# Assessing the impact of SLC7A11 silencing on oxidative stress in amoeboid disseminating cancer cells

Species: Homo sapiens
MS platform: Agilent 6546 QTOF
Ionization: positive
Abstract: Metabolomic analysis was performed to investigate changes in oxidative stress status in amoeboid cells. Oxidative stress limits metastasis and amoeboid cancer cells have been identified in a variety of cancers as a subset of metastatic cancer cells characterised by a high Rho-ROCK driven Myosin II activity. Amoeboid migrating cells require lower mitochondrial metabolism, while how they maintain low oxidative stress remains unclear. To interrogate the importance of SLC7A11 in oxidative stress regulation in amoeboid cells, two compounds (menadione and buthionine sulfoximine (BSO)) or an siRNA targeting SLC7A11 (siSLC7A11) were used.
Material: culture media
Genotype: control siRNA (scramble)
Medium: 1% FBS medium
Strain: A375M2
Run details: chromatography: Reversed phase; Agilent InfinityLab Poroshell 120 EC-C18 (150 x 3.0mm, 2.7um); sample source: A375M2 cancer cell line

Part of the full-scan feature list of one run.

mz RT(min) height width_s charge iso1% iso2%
277.136 13.00 2.5e4 5 - - -
425.131 13.00 9.5e3 8 - - -
1446.859 13.00 7.0e3 7 - - -
1240.198 13.00 6.2e3 14 - - -
483.178 13.02 9.1e3 5 - - -
1446.730 13.02 6.9e3 10 - - -
523.171 13.03 1.8e4 7 1 37 -
1239.880 13.03 7.4e3 8 - - -
1085.046 13.03 7.0e3 10 - - -
334.170 13.03 6.4e3 6 - - -
356.152 13.05 9.5e3 7 - - -
1240.480 13.05 6.6e3 14 - - -
355.325 13.07 8.1e3 4 - - -
371.234 13.08 2.7e4 5 - - -
389.244 13.17 8.6e3 12 - - -
398.125 13.25 8.8e3 4 - - -
687.202 13.28 1.1e4 12 - - -
338.151 13.35 1.2e4 4 - - -
346.253 13.38 4.0e4 5 1 17 -
367.126 13.38 2.3e4 6 - - -
389.108 13.38 1.1e4 5 - - -
290.112 13.40 1.4e4 6 - - -
287.301 13.42 8.6e3 6 - - -
269.130 13.43 8.3e3 11 - - -
158.958 13.45 1.3e4 36 - - -
190.083 13.45 1.0e4 5 - - -
306.176 13.47 7.9e3 4 - - -
371.234 13.48 1.8e4 6 - - -
549.007 13.52 1.8e4 8 - - -
239.075 13.52 1.5e4 5 - - -
181.070 13.52 8.8e3 4 - - -
153.997 13.52 6.3e3 5 - - -
373.054 13.53 4.7e4 6 1 20 -
379.063 13.53 3.3e4 6 1 25 -
713.156 13.53 2.9e4 5 1 40 -
307.106 13.53 2.3e4 6 - - -
354.073 13.53 2.2e4 6 2 45 -
419.051 13.53 2.0e4 8 - - -
186.019 13.53 1.8e4 8 - - -
253.126 13.53 1.6e4 6 - - -
735.136 13.53 1.5e4 6 - - -
1047.249 13.53 1.5e4 4 - - -
1041.231 13.53 1.4e4 5 1 74 -
883.098 13.53 1.3e4 5 - - -
441.604 13.53 1.0e4 4 - - -
753.145 13.53 9.5e3 5 - - -
251.110 13.53 8.7e3 4 - - -
345.052 13.53 8.2e3 4 - - -
266.542 13.53 8.0e3 4 - - -
724.966 13.53 7.9e3 6 - - -
198.949 13.53 6.7e3 13 - - -
138.020 13.53 6.6e3 4 - - -
532.078 13.53 6.4e3 4 - - -
217.060 13.53 6.3e3 4 - - -
389.108 13.55 2.4e4 5 - - -
142.029 13.55 1.3e4 7 - - -
367.126 13.55 1.2e4 5 - - -
214.013 13.55 6.6e3 5 - - -
521.155 13.58 1.4e4 4 - - -
446.211 13.58 8.3e3 4 - - -
320.155 13.60 1.9e4 6 - - -
773.263 13.65 1.4e4 5 - - -
376.144 13.65 9.8e3 6 - - -
333.245 13.68 1.9e4 6 - - -
390.876 13.75 6.5e3 22 - - -
266.168 13.80 1.6e4 5 - - -
488.290 13.85 9.2e3 4 - - -
471.213 13.88 3.8e4 12 1 28 -
471.176 13.90 3.4e4 6 1 25 -
706.208 13.92 7.8e3 9 - - -
176.968 13.92 6.7e3 145 - - -
471.215 14.05 6.2e3 17 - - -
709.186 14.08 1.8e4 8 1 47 -
353.111 14.08 9.8e3 7 - - -
335.100 14.10 8.3e3 9 - - -
160.040 14.10 6.9e3 8 - - -
447.286 14.17 1.1e4 16 - - -
289.136 14.17 6.8e3 8 - - -
424.105 14.27 3.5e4 6 1 23 -
536.275 14.27 1.6e4 6 1 47 -
514.293 14.27 1.2e4 4 - - -
242.280 14.32 2.5e4 6 - - -
589.445 14.33 1.1e4 11 1 41 -
611.426 14.35 1.3e4 18 - - -
1273.448 14.43 3.9e4 5 1 60 32
332.595 14.43 3.2e4 6 2 33 -
710.188 14.43 2.5e4 7 1 45 -
323.590 14.43 1.8e4 6 2 51 -
645.208 14.43 1.5e4 5 2 69 -
840.144 14.43 1.3e4 6 1 40 -
643.263 14.43 1.0e4 6 - - -
694.210 14.43 8.2e3 5 - - -
716.203 14.43 6.8e3 5 - - -
315.601 14.43 6.2e3 7 - - -
946.372 14.45 4.1e4 5 1 47 20
248.139 14.45 3.3e4 6 1 18 -
619.296 14.45 3.2e4 5 1 27 -
183.115 14.45 3.1e4 6 - - -
257.150 14.45 2.6e4 6 - - -
132.094 14.45 1.6e4 7 - - -
337.116 14.45 1.3e4 7 - - -
481.164 14.45 1.2e4 6 1 48 -
299.160 14.45 6.7e3 6 - - -
320.136 14.47 1.2e4 7 - - -
345.082 14.48 1.1e4 6 - - -
316.111 14.50 1.1e4 6 - - -
337.193 14.52 7.7e3 7 - - -
299.106 14.52 7.1e3 5 - - -
539.145 14.55 2.1e4 6 1 37 -
501.191 14.55 7.9e3 6 - - -
196.905 14.58 2.3e4 189 - - -
118.919 14.65 1.9e4 151 - - -
212.115 14.65 9.5e3 4 - - -
320.254 14.68 3.8e4 5 1 25 -
147.078 14.68 1.4e4 6 - - -
336.248 14.70 1.7e4 5 1 30 -
191.104 14.70 1.0e4 5 - - -
345.081 14.72 7.0e3 8 - - -
116.940 14.73 7.1e3 78 - - -
557.213 14.77 8.9e3 5 - - -
313.353 14.82 1.3e4 11 1 26 -
214.915 14.83 3.3e4 183 - - -
274.270 14.83 2.6e4 6 1 25 -
453.204 14.83 1.4e4 7 - - -
338.337 14.85 3.8e4 7 1 29 -
555.199 14.85 2.1e4 6 1 32 -
213.143 14.85 2.0e4 6 - - -
102.924 14.85 7.3e3 123 - - -
320.327 14.85 6.8e3 7 - - -
323.262 14.85 6.4e3 4 - - -
377.345 14.87 2.1e4 7 1 23 -
301.281 14.87 1.6e4 5 - - -
240.229 14.87 1.3e4 7 - - -
318.296 14.90 1.9e4 5 1 26 -
340.277 14.90 1.1e4 6 - - -
877.531 14.90 6.1e3 6 - - -
270.072 14.92 7.4e3 4 - - -
501.191 14.93 1.9e4 6 1 30 -
1037.572 14.93 1.3e4 7 1 53 34
1053.566 14.93 6.2e3 5 1 64 -
362.321 14.97 8.7e3 3 - - -
453.183 14.97 6.8e3 5 - - -
773.264 15.02 6.2e3 6 - - -
249.218 15.05 2.5e4 13 1 22 -
506.331 15.05 8.1e3 14 - - -
501.191 15.07 2.1e4 10 1 30 -
585.141 15.07 6.2e3 6 - - -
365.272 15.08 3.7e4 6 1 27 -
240.229 15.08 2.0e4 6 - - -
343.290 15.08 1.8e4 7 - - -
399.193 15.08 1.7e4 20 1 35 -
270.073 15.08 9.7e3 9 - - -
505.328 15.10 2.3e4 15 - - -
353.225 15.10 1.0e4 9 - - -
627.643 15.10 7.2e3 179 1 47 -
1023.358 15.15 4.3e4 7 1 57 19
539.146 15.15 1.6e4 7 1 35 -
1037.570 15.15 1.4e4 8 1 59 29
583.248 15.17 7.3e3 6 - - -
1038.569 15.17 6.4e3 10 1 60 -
451.224 15.22 9.3e3 6 - - -
353.384 15.22 7.3e3 12 - - -
250.174 15.30 1.4e4 11 - - -
466.235 15.30 1.4e4 6 - - -
789.238 15.30 6.3e3 7 - - -
733.273 15.32 1.7e4 6 1 34 -
397.178 15.32 1.5e4 13 1 31 -
650.225 15.35 2.7e4 7 - - -
441.203 15.35 1.0e4 7 - - -
666.191 15.35 8.5e3 7 - - -
471.214 15.37 8.9e3 29 - - -
261.221 15.38 2.3e4 6 - - -
458.341 15.42 7.4e3 5 - - -
301.071 15.43 1.6e4 6 1 21 -
279.089 15.43 6.9e3 6 - - -
263.234 15.43 6.3e3 18 - - -
320.200 15.45 1.0e4 8 - - -
614.174 15.45 8.7e3 9 1 33 -
684.155 15.47 1.8e4 8 1 44 -
638.150 15.47 8.9e3 9 1 57 -
626.236 15.47 6.5e3 14 - - -
435.149 15.48 3.1e4 10 1 23 -
426.158 15.48 7.4e3 5 - - -
569.356 15.52 6.5e3 37 1 47 -
475.388 15.57 6.2e3 5 - - -
214.250 15.58 2.8e4 6 1 16 -
332.596 15.58 6.5e3 13 - - -
1162.620 15.60 3.0e4 11 1 78 37
649.273 15.60 2.8e4 8 - - -
626.238 15.60 2.7e4 7 1 33 9
1178.614 15.60 1.5e4 8 1 85 35
1289.421 15.60 6.8e3 3 - - -
414.295 15.63 1.7e4 6 1 43 -
432.306 15.63 1.6e4 7 1 28 -
1078.302 15.63 1.3e4 5 1 54 -
1079.299 15.63 6.6e3 5 - - -
472.297 15.65 3.3e4 6 1 33 -
453.071 15.65 2.4e4 5 1 30 -
367.132 15.65 9.0e3 6 - - -
494.278 15.65 8.3e3 6 - - -
230.245 15.68 2.8e4 6 1 21 -
539.145 15.68 8.8e3 6 - - -
523.174 15.70 2.1e4 10 1 29 -
628.338 15.70 7.2e3 6 - - -
501.192 15.70 6.7e3 5 - - -
381.184 15.72 2.2e4 9 - - -
387.136 15.77 1.1e4 6 - - -
228.266 15.77 8.0e3 6 - - -
387.317 15.77 7.3e3 7 - - -
228.241 15.78 7.4e3 5 - - -
273.088 15.80 4.2e4 6 1 22 -
207.030 15.80 7.7e3 6 - - -
435.230 15.83 8.5e3 7 - - -
611.239 15.85 1.9e4 7 1 39 -
409.175 15.87 7.4e3 7 - - -
789.242 15.87 6.8e3 6 1 36 -
773.267 15.88 3.3e4 6 1 44 15
649.625 15.88 6.5e3 55 1 61 -
467.154 15.90 2.8e4 6 1 32 -
294.237 15.93 1.7e4 7 1 21 -
158.152 15.95 3.9e4 7 1 15 -
272.255 15.95 2.5e4 8 1 26 -
563.371 15.98 1.3e4 15 1 36 -
102.090 15.98 8.3e3 7 - - -
402.318 15.98 8.1e3 5 - - -
296.180 15.98 6.8e3 7 - - -
306.174 15.98 6.7e3 15 - - -
1162.621 16.00 1.8e4 10 1 69 32
236.897 16.00 1.3e4 136 - - -
363.294 16.00 6.7e3 6 - - -
1178.612 16.00 6.5e3 17 1 72 43
472.298 16.02 8.0e3 6 1 34 -
299.016 16.02 6.6e3 6 - - -
664.194 16.03 4.5e4 14 1 40 14
273.107 16.03 2.6e4 7 1 21 -
341.385 16.03 1.3e4 21 1 38 -
247.128 16.05 3.6e4 6 1 15 -
277.250 16.05 2.3e4 23 - - -
626.239 16.10 7.0e3 23 1 51 -
326.374 16.12 1.7e4 10 1 26 -
649.626 16.12 6.7e3 78 - - -
278.253 16.15 7.7e3 21 - - -
353.200 16.17 7.8e3 6 - - -
265.102 16.18 1.5e4 6 - - -
538.247 16.18 1.1e4 6 1 38 -
455.220 16.23 1.3e4 10 1 26 -
271.185 16.23 1.1e4 8 - - -
486.161 16.23 7.5e3 6 - - -
789.241 16.25 2.6e4 6 1 51 23
342.370 16.27 7.3e3 8 - - -
353.226 16.30 9.6e3 11 1 33 -
340.353 16.30 9.6e3 5 - - -
337.122 16.33 2.5e4 14 1 23 -
265.102 16.33 1.7e4 7 1 20 -
329.312 16.33 1.5e4 6 1 25 -
351.294 16.33 7.9e3 6 - - -
268.260 16.33 6.5e3 8 - - -
262.141 16.35 8.1e3 7 - - -
309.127 16.37 3.6e4 6 1 21 -
339.150 16.37 2.1e4 7 1 22 -
277.177 16.37 1.8e4 7 1 26 -
555.375 16.37 1.0e4 16 - - -
333.134 16.37 7.4e3 6 - - -
374.160 16.37 6.2e3 7 - - -
555.384 16.38 8.5e3 51 - - -
590.450 16.38 6.7e3 56 1 38 -
253.261 16.42 4.0e4 7 1 19 -
555.364 16.42 1.0e4 26 - - -
648.221 16.43 3.8e4 7 1 38 -
664.203 16.43 6.2e3 9 - - -
220.932 16.45 6.8e3 170 - - -
409.143 16.47 6.9e3 12 - - -
554.593 16.48 1.1e4 195 - - -
309.128 16.55 2.8e4 6 - - -
419.237 16.55 1.1e4 7 1 29 -
435.210 16.55 7.6e3 9 - - -
342.369 16.58 1.4e4 5 - - -
104.106 16.58 8.7e3 104 - - -
1162.620 16.58 6.1e3 9 1 47 34
664.194 16.60 1.1e4 8 - - -
489.298 16.60 7.7e3 14 - - -
785.268 16.62 6.7e3 9 1 48 -
769.297 16.63 2.5e4 9 1 44 15
546.348 16.65 8.5e3 43 - - -
524.366 16.68 8.0e3 46 - - -
372.117 16.68 7.7e3 6 - - -
555.385 16.70 1.1e4 4 - - -
299.180 16.72 9.2e3 7 - - -
340.354 16.73 1.6e4 6 1 27 -
555.366 16.73 1.0e4 4 - - -
519.252 16.73 7.8e3 6 - - -
619.191 16.78 7.0e3 8 1 50 -
417.140 16.80 3.1e4 6 1 28 -
419.156 16.80 1.9e4 9 1 23 -
293.171 16.80 6.7e3 7 - - -
355.146 16.82 4.3e4 6 1 21 -
311.182 16.82 3.5e4 6 1 21 -
255.120 16.82 2.7e4 7 1 16 -
237.110 16.82 2.4e4 6 1 14 -
209.115 16.82 2.0e4 7 - - -
293.067 16.82 6.8e3 6 - - -
403.195 16.83 1.5e4 9 1 31 -
349.132 16.83 7.3e3 8 - - -
515.278 16.85 1.4e4 22 1 34 -
419.168 16.85 9.8e3 10 1 31 -
342.370 16.87 1.3e4 6 - - -
917.595 16.87 6.4e3 11 1 66 -
297.287 16.88 7.8e3 5 - - -
369.185 16.92 3.2e4 6 1 18 -
555.374 16.92 1.1e4 14 1 30 -
340.353 16.93 1.8e4 7 1 29 -
374.324 16.95 1.6e4 7 1 32 -
122.070 16.95 6.8e3 137 - - -
277.175 16.97 1.1e4 8 - - -
451.160 16.98 3.4e4 6 1 23 -
365.311 16.98 2.3e4 6 1 25 -
789.242 16.98 1.6e4 6 1 37 23
879.711 16.98 8.3e3 6 1 50 -
775.275 16.98 6.2e3 9 - - -
393.305 17.00 1.7e4 7 1 27 -
371.323 17.00 1.6e4 6 1 34 -
449.145 17.00 1.5e4 6 1 28 -
268.261 17.00 8.8e3 7 - - -
537.203 17.00 6.6e3 7 - - -
456.195 17.00 6.4e3 12 1 33 -
242.282 17.05 3.2e4 8 1 19 -
513.262 17.05 6.4e3 11 - - -
467.273 17.07 6.2e3 6 - - -
258.277 17.10 2.0e4 6 1 25 -
373.159 17.12 1.4e4 6 1 19 -
412.317 17.17 4.4e4 6 1 31 8
319.055 17.17 1.8e4 9 1 16 17
507.195 17.18 1.0e4 8 1 39 -
256.297 17.20 9.3e3 6 - - -
443.330 17.20 7.8e3 41 1 34 -
487.356 17.20 6.9e3 46 - - -
474.256 17.22 4.6e4 7 1 28 6
342.370 17.22 2.4e4 5 1 21 -
951.592 17.22 2.3e4 7 1 65 26
967.579 17.22 7.5e3 6 1 49 -
827.460 17.22 6.9e3 6 1 48 -
415.208 17.23 6.4e3 5 - - -
355.279 17.25 8.5e3 30 - - -
391.326 17.28 1.5e4 6 1 28 -
617.243 17.30 2.2e4 10 1 36 11
475.321 17.30 8.9e3 88 - - -
340.354 17.32 2.6e4 5 1 21 -
256.261 17.32 8.9e3 30 - - -
399.305 17.32 7.5e3 47 - - -
329.133 17.33 9.8e3 7 - - -
395.164 17.38 2.0e4 14 1 24 -
251.124 17.38 6.2e3 11 - - -
339.151 17.40 9.4e3 7 1 27 -
393.149 17.40 6.3e3 8 1 30 -
135.079 17.42 8.4e3 6 - - -
181.121 17.42 6.5e3 7 - - -
163.074 17.42 6.3e3 7 - - -
339.117 17.43 2.3e4 7 1 21 13
453.169 17.43 2.3e4 6 1 21 -
241.141 17.43 1.2e4 6 - - -
107.084 17.43 8.6e3 7 - - -
269.136 17.43 6.9e3 6 - - -
469.142 17.43 6.7e3 6 - - -
305.281 17.45 1.2e4 47 1 26 -
325.319 17.47 7.0e3 6 - - -
118.085 17.48 7.6e3 120 - - -
321.128 17.50 3.0e4 5 1 17 -
409.180 17.50 1.7e4 11 1 31 -
417.140 17.50 1.3e4 6 1 25 -
963.494 17.52 8.0e3 6 1 40 -
351.175 17.52 6.8e3 7 - - -
493.242 17.53 7.1e3 7 2 49 -
335.216 17.55 8.8e3 12 1 26 -
471.230 17.55 7.6e3 6 2 61 -
919.471 17.57 2.6e4 6 1 55 20
343.149 17.57 7.2e3 8 - - -
821.474 17.58 6.7e3 6 1 43 -
307.074 17.60 7.6e3 6 - - -
771.514 17.62 2.5e4 7 1 61 21
235.131 17.62 1.2e4 9 - - -
318.313 17.62 9.6e3 6 1 36 -
273.086 17.62 7.2e3 9 - - -
787.506 17.62 6.6e3 7 1 69 -
399.145 17.63 3.7e4 6 1 34 -
411.195 17.63 2.8e4 18 1 28 8
913.546 17.63 1.2e4 7 1 59 26
647.386 17.63 8.3e3 7 1 36 -
555.393 17.68 1.4e4 45 - - -
307.222 17.68 7.0e3 11 1 34 -
451.189 17.70 1.1e4 7 - - -
249.107 17.72 6.7e3 8 - - -
423.195 17.73 8.1e3 6 - - -
569.378 17.73 6.9e3 16 - - -
555.182 17.73 6.3e3 5 - - -
539.205 17.75 2.2e4 7 1 38 -
315.154 17.75 1.5e4 6 1 22 -
310.232 17.75 1.5e4 7 1 21 -
342.370 17.75 8.0e3 7 1 24 -
682.355 17.77 6.7e3 6 - - -
824.633 17.77 6.4e3 7 1 81 28
